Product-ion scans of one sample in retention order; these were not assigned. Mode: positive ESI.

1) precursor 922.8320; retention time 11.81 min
mz;rel_int
789.9912;100
677.9761;64
247.9324;43
565.9622;33
321.9287;23
790.9968;16
453.9487;16
319.9352;14
250.9126;13
678.9779;12
245.9355;11
339.9395;11
545.9559;11
341.9333;10
431.9471;9
433.9381;9
657.9660;8
229.9224;8
248.9158;8
543.9612;7
451.9537;7
320.9236;7

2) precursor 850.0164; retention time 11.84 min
mz;rel_int
808.0005;100
809.0009;16
675.9793;12
245.9345;7
299.9250;6
655.9739;5
807.9122;4
431.9545;4

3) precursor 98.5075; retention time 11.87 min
mz;rel_int
87.0041;100
96.0101;33
95.9930;17
77.9964;14
88.0025;12
90.9474;11
80.9738;7

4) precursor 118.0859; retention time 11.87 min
mz;rel_int
118.0875;100
113.0060;11

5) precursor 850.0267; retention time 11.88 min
mz;rel_int
807.9993;100
809.0055;20
675.9817;8
543.9906;7
655.9724;5

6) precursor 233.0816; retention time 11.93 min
mz;rel_int
233.0800;100
105.0327;10
209.0652;6
179.1936;5
215.0148;5
210.9296;5
211.9353;5
223.9203;4
146.9283;4
146.9831;4
211.9149;4
118.9205;4
150.9066;4
208.9549;4
209.9462;4
229.9289;3
209.0136;3
133.1031;3
225.9782;3
170.9125;3
169.9417;3
207.0503;3

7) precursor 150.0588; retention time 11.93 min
mz;rel_int
105.0327;100
82.0148;57
140.9523;45
126.9745;33
106.0356;25
147.0443;20
136.9335;18
89.0419;17
142.0224;15

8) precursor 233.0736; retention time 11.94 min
mz;rel_int
233.0776;100
211.9385;14
190.9717;8
209.0583;7
76.0209;7
188.9337;6
164.9976;6
210.9527;6
149.0771;5
193.8985;5
197.0212;5
219.0871;5
167.0230;5
208.0456;5
200.0501;5
105.0313;4
129.9728;4
170.9101;4
209.9422;4
144.9797;3
189.9504;3

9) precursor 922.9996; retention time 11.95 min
mz;rel_int
923.0134;100
789.9899;52
677.9772;37
565.9629;18
247.9319;13
321.9304;12
790.9902;10
453.9460;9
250.9121;7
319.9327;7
341.9365;7
245.9363;6
545.9572;6
433.9420;5
657.9666;5
678.9766;5
543.9608;4
451.9558;4
566.9542;4
454.9349;4
339.9419;4
431.9475;4

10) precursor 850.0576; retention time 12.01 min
mz;rel_int
807.9984;100
809.0023;20
850.0468;20
675.9713;8
543.9702;6
563.9672;6
693.9957;5
245.9371;5
523.9583;4

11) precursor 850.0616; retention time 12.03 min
mz;rel_int
808.0004;100
808.9962;17
675.9846;6
471.9547;4
563.9866;4

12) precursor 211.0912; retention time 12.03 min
mz;rel_int
149.0609;100
105.0333;58
150.0626;30
106.0393;21
188.9255;19
175.0945;18
107.0698;10
179.1066;9
189.9866;9
208.9416;8
186.9378;7
127.0679;7
207.1440;6
105.9721;5
204.9661;5
169.9096;5

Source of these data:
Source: Homo sapiens
Instrument: maXis
Material: feces
Project: Danone fermentation study
Keywords: fecal, fermentation, fermented foods
